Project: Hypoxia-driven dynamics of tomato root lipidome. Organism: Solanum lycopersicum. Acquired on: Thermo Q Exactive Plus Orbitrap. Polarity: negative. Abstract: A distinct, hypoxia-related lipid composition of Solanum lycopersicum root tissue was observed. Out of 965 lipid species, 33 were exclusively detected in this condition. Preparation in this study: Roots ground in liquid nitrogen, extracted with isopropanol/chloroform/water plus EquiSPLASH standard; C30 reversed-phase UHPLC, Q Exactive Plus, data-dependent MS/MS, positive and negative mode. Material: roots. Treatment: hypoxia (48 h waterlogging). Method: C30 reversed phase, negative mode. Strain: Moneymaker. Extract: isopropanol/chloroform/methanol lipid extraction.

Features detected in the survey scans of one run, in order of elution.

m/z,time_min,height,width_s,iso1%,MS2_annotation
822.6450,24.09,8.5e5,8,50,
754.6572,24.12,1.6e6,6,51,C45H88NO7-
871.6675,24.22,1.3e6,7,60,
857.6517,24.26,2.5e6,8,56,
845.6518,24.28,1.2e6,9,57,
158.9745,24.41,8.5e6,24,4,
115.9194,24.41,7.1e6,23,-,
116.9272,24.41,5.1e6,13,-,
144.9224,24.41,4.1e6,23,1,
132.9223,24.41,2.5e6,23,-,
100.9322,24.41,1.7e6,23,-,
159.9747,24.41,9.6e5,24,-,
116.9196,24.41,8.4e5,13,7,
212.9104,24.44,6.5e5,23,-,
339.2331,24.52,1.8e6,24,26,
840.6491,24.55,3.3e6,8,53,PE 43:2; C48H92NO8P [M-H]-
369.2185,24.55,1.9e6,26,25,
116.9272,24.63,4.8e6,10,-,
871.6674,24.63,8.5e5,16,60,
116.9196,24.65,7.4e5,13,-,
859.6673,24.77,4.0e6,7,59,
828.6496,24.83,9.9e5,7,53,C47H92NO8P [M-H]-
613.5569,24.88,6.6e5,9,49,
115.9194,24.99,6.7e6,18,-,
116.9272,24.99,4.9e6,19,-,
144.9224,24.99,4.3e6,18,1,
132.9223,24.99,2.3e6,19,-,
212.9104,24.99,9.1e5,15,-,
158.9745,25.02,7.1e6,19,3,
100.9322,25.02,1.7e6,18,-,
159.9747,25.02,8.7e5,19,-,
116.9196,25.02,8.0e5,15,6,
854.6650,25.21,2.7e6,7,54,PE 44:2; C49H94NO8P [M-H]-
873.6831,25.21,1.3e6,7,60,
885.6831,25.21,1.1e6,7,53,
451.4522,25.23,1.1e6,9,36,
629.5156,25.23,1.0e6,9,47,
665.5884,25.31,3.4e6,8,49,
116.9272,25.33,4.7e6,9,-,
116.9196,25.44,7.5e5,11,-,
116.9272,25.50,4.6e6,102,-,
100.9322,25.50,1.5e6,45,-,
627.5725,25.50,7.8e5,8,45,
144.9224,25.52,3.9e6,109,-,
212.9104,25.52,8.8e5,19,-,
116.9196,25.52,7.6e5,8,7,
112.9842,25.55,3.2e7,128,-,
629.5154,25.63,6.9e5,7,40,
248.9604,25.90,1.6e6,7,-,
887.6987,25.96,8.3e5,8,60,
641.5882,25.98,8.6e6,8,49,
667.6040,26.04,7.2e5,6,52,
100.9322,26.06,1.2e6,7,-,
100.9322,26.23,1.1e6,11,-,
655.6040,26.28,1.9e6,6,46,
479.4833,26.36,2.6e6,8,33,
657.5470,26.36,2.3e6,8,46,
100.9322,26.39,1.1e6,8,-,
248.9604,26.50,4.2e6,8,4,
551.1991,26.50,1.1e6,8,31,
222.8779,26.50,8.6e5,24,-,
180.9723,26.50,6.7e5,6,-,
100.9322,26.66,1.1e6,24,-,
657.5470,26.66,8.3e5,8,42,
669.6198,26.80,1.6e6,8,47,
100.9322,26.93,1.0e6,8,-,
226.9782,26.93,7.2e5,31,-,
248.9604,27.04,4.2e6,10,5,
551.1990,27.04,9.5e5,10,25,
941.7455,27.12,2.2e6,6,61,
248.9604,27.28,2.8e6,8,4,
941.7457,27.36,7.2e5,8,66,
112.9842,27.39,2.9e7,149,-,
226.9782,27.41,7.5e5,19,4,
100.9322,27.41,7.4e5,31,-,
697.6510,27.44,1.7e6,7,51,
955.7614,27.49,9.9e5,8,65,
248.9604,27.52,5.1e6,7,5,
943.7613,27.58,1.3e6,7,64,
132.9223,27.63,1.1e6,11,-,
955.7612,27.69,9.1e5,7,67,
197.9626,27.71,6.6e5,20,-,
969.7772,27.79,1.7e6,6,64,
943.7613,27.85,7.2e5,6,62,
132.9223,27.93,1.0e6,16,-,
969.7768,27.98,1.1e6,6,61,
725.6824,28.01,9.1e5,6,53,
100.9322,28.04,6.9e5,11,-,
971.7925,28.17,1.1e6,7,72,
132.9223,28.31,1.1e6,15,-,
100.9322,28.34,7.8e5,13,-,
753.7137,28.47,8.4e5,8,63,
132.9223,28.52,1.2e6,18,-,
100.9322,28.52,8.5e5,21,-,
116.9272,28.55,3.0e6,13,-,
212.9104,28.55,9.2e5,133,-,
116.9272,28.66,2.9e6,31,-,
767.7292,28.69,1.2e6,7,58,
781.7450,28.90,7.5e5,6,65,
248.9604,29.01,9.4e6,91,5,
197.9626,29.01,1.3e6,88,3,
132.9223,29.06,1.1e6,19,-,
795.7604,29.09,2.9e6,6,61,
116.9272,29.15,2.9e6,24,-,
100.9322,29.17,7.4e5,31,-,
271.0162,29.20,6.9e5,609,-,
823.7920,29.44,1.5e6,7,58,
112.9842,29.69,3.0e7,15,-,
212.8492,29.71,8.4e5,152,-,
851.8230,29.77,8.8e5,7,55,
132.9223,29.82,9.8e5,23,-,
100.9322,29.98,7.0e5,23,-,
100.9322,30.33,6.4e5,21,-,
132.9223,30.36,9.3e5,26,-,
197.8074,30.50,5.8e6,118,-,
195.8103,30.50,4.6e6,120,-,
383.2595,30.50,1.1e6,503,-,C25H35O3-
369.2185,30.52,9.2e6,568,24,C22H29N2O3-
199.8044,30.52,2.8e6,116,3,
415.2242,30.55,8.2e5,587,-,
132.9223,30.60,9.2e5,13,-,
339.2331,30.74,4.6e6,588,-,
116.9272,30.74,2.5e6,29,-,
100.9322,30.74,6.8e5,29,-,
299.9193,30.76,9.4e5,299,-,
340.2365,30.93,1.2e6,588,-,
132.9223,30.95,8.7e5,21,-,
132.9223,31.14,8.3e5,21,-,
116.9272,31.30,2.2e6,29,-,
132.9223,31.49,7.8e5,15,-,
132.9223,31.68,7.6e5,45,-,
116.9272,31.79,2.1e6,13,-,
116.9272,32.25,2.1e6,61,-,
226.9782,32.46,2.9e6,583,-,
113.9876,32.84,1.0e6,347,-,
132.9222,32.98,6.5e5,8,-,
116.9272,33.06,1.7e6,70,-,
116.9272,34.11,1.5e6,15,-,
116.9272,34.38,1.6e6,26,-,
113.9876,34.65,1.0e6,181,-,
116.9272,34.76,1.5e6,50,-,
112.9842,34.78,4.4e7,324,-,
112.9842,35.27,4.2e7,6,-,
116.9272,36.29,1.4e6,50,-,
116.9272,36.91,1.4e6,18,-,
116.9272,37.18,1.4e6,11,-,
116.9272,37.45,1.4e6,34,-,
113.9876,37.51,1.1e6,118,-,
437.2060,38.15,9.2e5,455,-,
551.1990,38.34,2.0e6,364,29,
231.9314,38.34,1.4e6,11,-,
112.9842,38.37,4.8e7,189,-,
235.9259,38.37,8.0e5,448,-,
180.9723,38.40,2.3e6,6,4,
100.9322,38.40,1.4e6,6,-,
236.9300,38.40,8.6e5,52,4,
316.9480,38.40,8.3e5,6,-,
234.9293,38.40,6.5e5,13,-,
128.9583,38.42,1.1e6,6,-,
159.9746,38.45,1.5e6,5,-,
125.9276,38.45,8.4e5,6,-,
116.9272,38.48,2.8e7,29,-,
144.9223,38.48,2.1e7,38,-,
117.9273,38.48,3.2e6,29,8,
117.9350,38.48,2.4e6,22,-,
160.9174,38.48,1.6e6,13,-,
274.8959,38.48,1.4e6,8,-,
114.9327,38.48,1.4e6,8,-,
133.9224,38.48,1.2e6,8,14,
100.9245,38.48,1.0e6,14,5,
117.9178,38.48,8.1e5,14,-,
242.9057,38.48,7.8e5,8,-,
118.9255,38.48,7.3e5,30,-,
228.9055,38.48,6.6e5,10,-,
100.9322,38.50,7.0e6,27,-,
258.9008,38.50,5.5e6,26,-,
200.8582,38.50,3.1e6,27,-,
113.9249,38.50,1.5e6,35,-,
259.9007,38.50,1.3e6,27,7,
336.8557,38.50,1.1e6,11,11,
101.9323,38.50,8.5e5,38,-,
334.8547,38.50,7.5e5,13,-,
417.8759,38.50,7.5e5,11,-,
201.8584,38.50,6.9e5,27,-,
222.8778,38.53,1.6e6,21,3,
220.8771,38.53,1.1e6,19,-,
219.8782,38.53,1.0e6,19,-,
216.8791,38.53,9.4e5,24,-,
333.8560,38.53,6.8e5,13,-,
224.8799,38.53,6.6e5,26,-,
216.8534,38.56,6.7e5,34,-,
146.9220,38.64,7.8e5,16,-,
146.9221,38.80,7.0e5,18,-,
133.9224,38.85,9.2e5,27,-,
100.9322,38.98,5.1e6,47,-,
117.9178,39.01,6.9e5,14,-,
114.9328,39.09,6.7e5,63,-,
117.9178,39.17,6.5e5,25,-,
144.9223,39.22,1.5e7,11,-,
133.9224,39.33,8.4e5,29,-,
113.9249,39.45,1.0e6,7,-,
112.9843,39.58,8.8e6,95,-,
144.9223,39.68,1.5e7,23,-,
100.9322,39.68,4.5e6,12,-,
133.9224,39.95,7.4e5,13,-,
100.9322,40.00,4.1e6,23,-,
113.9249,40.19,9.9e5,10,-,
133.9224,40.19,6.9e5,10,-,
113.9249,40.28,9.6e5,6,-,
144.9223,40.40,1.5e7,45,-,
133.9224,40.40,6.8e5,11,-,
100.9322,40.45,3.9e6,8,-,
133.9224,40.54,6.7e5,5,-,
113.9249,40.59,9.5e5,26,-,
133.9224,40.59,7.9e5,11,-,
112.9843,40.62,7.6e6,32,-,
100.9322,40.64,4.0e6,13,-,
100.9322,40.75,3.8e6,5,-,
100.9322,40.87,3.9e6,9,-,
113.9249,40.91,8.3e5,5,-,
